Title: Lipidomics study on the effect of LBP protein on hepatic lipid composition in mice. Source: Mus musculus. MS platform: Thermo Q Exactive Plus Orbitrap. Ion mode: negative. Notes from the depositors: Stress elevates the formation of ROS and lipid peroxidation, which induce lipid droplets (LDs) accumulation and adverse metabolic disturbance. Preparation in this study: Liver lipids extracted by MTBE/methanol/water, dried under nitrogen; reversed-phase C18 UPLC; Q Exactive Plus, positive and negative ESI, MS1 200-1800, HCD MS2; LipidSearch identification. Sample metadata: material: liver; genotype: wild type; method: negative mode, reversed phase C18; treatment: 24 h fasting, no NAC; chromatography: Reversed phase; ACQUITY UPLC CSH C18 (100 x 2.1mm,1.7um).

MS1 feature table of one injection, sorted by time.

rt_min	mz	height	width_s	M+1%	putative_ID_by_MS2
9.62	718.5393	1.6e6	7	42
9.64	1538.1372	1.7e6	7	98
9.64	863.5653	1.2e6	7	50	PI 36:1, C45H85O13P [M-H]-
9.69	818.5707	3.3e6	7	52	C47H82NO8P [M-H]-
9.71	804.5760	4.8e8	7	47
9.71	1564.1530	1.5e7	5	89
9.71	201.1440	5.4e6	7	13
9.71	744.5557	4.2e6	5	39
9.71	698.5132	3.9e6	7	-	C39H74NO7P [M-H]-
9.71	872.5637	3.4e6	7	47
9.71	201.3948	2.6e6	8	-
9.71	201.1500	2.3e6	7	-
9.73	728.5240	5.9e6	5	47	C40H76NO8P [M-H]-
9.73	760.5295	1.2e6	5	50
9.75	1614.1680	7.2e6	5	95
9.77	854.5919	3.5e8	7	53	PC 38:4, C46H84NO8P [M+HCOO]-
9.77	1664.1855	6.0e6	5	103
9.77	213.6480	4.0e6	7	13
9.77	1550.1160	2.6e6	9	91
9.77	213.8988	2.1e6	7	-
9.77	213.6546	1.7e6	7	-
9.80	1600.1318	1.2e7	6	100
9.80	928.5912	1.8e6	6	65
9.82	790.5395	5.9e8	8	50	C45H78NO8P [M-H]-
9.82	1582.0851	1.2e7	5	96
9.82	880.6072	8.4e6	9	53
9.84	816.5546	4.7e6	7	54	PE 42:7, C47H80NO8P [M-H]-
9.84	1328.0502	3.6e6	8	92
9.84	536.5045	3.3e6	7	43
9.84	858.5269	2.0e6	11	59
9.86	582.5107	1.6e8	7	39	C35H68NO5-
9.86	898.5820	2.3e7	7	52
9.88	775.5506	4.5e6	7	52	PG 36:1, C42H81O10P [M-H]-
9.88	572.4822	3.9e6	5	42
9.88	599.5014	2.2e6	5	-
9.88	650.4981	1.2e6	7	49
9.93	763.5126	1.4e6	14	-
9.95	748.5287	2.7e6	8	-	C43H76NO7P [M-H]-
9.95	1576.1332	1.8e6	8	92
9.98	830.5920	3.9e8	7	50	PC 36:2, C44H84NO8P [M+HCOO]-
9.98	1616.1842	1.1e7	7	94
9.98	207.6479	4.4e6	7	14
9.98	770.5701	2.6e6	7	50
9.98	207.8987	2.1e6	7	-
9.98	207.6543	2.0e6	7	15
9.98	690.5087	1.9e6	7	44	PE 32:0, C37H74NO8P [M-H]-
10.00	794.5727	1.4e6	8	49
10.02	608.5267	3.4e6	7	42	C37H70NO5-
10.02	724.5288	1.6e6	6	49
10.04	892.6069	1.9e6	7	55	PC 41:6, C49H86NO8P [M+HCOO]-
10.07	716.5241	2.7e7	7	44
10.07	874.5821	2.8e6	6	56	C46H85NO12P-
10.09	1552.1312	3.0e6	7	94
10.09	736.5309	1.5e6	9	49
10.15	766.5391	1.0e9	8	47
10.15	1534.0854	3.6e7	7	97
10.15	301.2233	2.0e6	10	-
10.18	792.5549	3.6e7	6	49	PE 40:5, C45H80NO8P [M-H]-
10.18	1560.0989	2.0e6	5	114
10.18	766.1586	1.4e6	6	52
10.20	802.5616	1.1e7	5	46
10.20	582.5108	4.6e6	5	48	C35H68NO5-
10.20	762.5084	3.9e6	6	49	PE 38:6, C43H74NO8P [M-H]-
10.20	885.5490	3.4e6	6	56
10.20	764.5217	2.3e6	8	-
10.20	738.5101	2.0e6	8	-	C41H74NO8P [M-H]-
10.20	850.5592	2.0e6	12	-	PC 38:6, C46H80NO8P [M+HCOO]-
10.20	608.5256	1.6e6	5	-
10.20	866.4645	1.6e6	8	67
10.20	661.5058	1.5e6	5	-
10.20	301.2260	1.1e6	9	-
10.22	705.5133	5.7e6	5	38
10.22	834.5283	4.9e6	13	43
10.22	1480.8902	3.5e6	5	74
10.22	265.1478	1.1e6	8	-
10.24	880.6081	8.4e6	5	56
10.24	789.6135	1.9e6	4	-	SM 37:1;O2, C42H85N2O6P [M+HCOO]-
10.26	856.6076	3.4e7	7	49	PC 38:3, C46H86NO8P [M+HCOO]-
10.26	1454.8744	4.7e6	7	84
10.29	584.5265	1.2e7	7	39
10.31	818.5930	3.7e6	8	49
10.31	1510.0848	2.4e6	7	91
10.33	742.5396	2.5e8	8	46
10.33	774.5445	1.9e7	7	49	C45H77NO7P-
10.33	1486.0857	4.6e6	5	84
10.33	810.5283	3.9e6	15	46
10.36	750.5444	2.0e7	8	47
10.36	804.5537	8.4e6	7	51	PE 41:6, C46H80NO8P [M-H]-
10.36	868.6076	4.0e6	7	61	PC 39:4, C47H86NO8P [M+HCOO]-
10.36	764.5820	3.9e6	8	50
10.40	790.5972	4.9e6	8	52
10.42	729.5129	3.2e6	7	44
10.42	628.5529	1.8e6	7	40	C37H74NO6-
10.44	776.5599	7.9e6	11	48	C45H79NO7P-
10.44	705.5130	1.5e6	8	40
10.44	265.1478	1.3e6	12	12
10.44	582.5111	1.3e6	11	-	C35H68NO5-
10.44	675.4766	1.2e6	7	50
10.47	596.5265	1.2e7	6	39	C36H70NO5-
10.47	586.4982	1.8e6	6	36
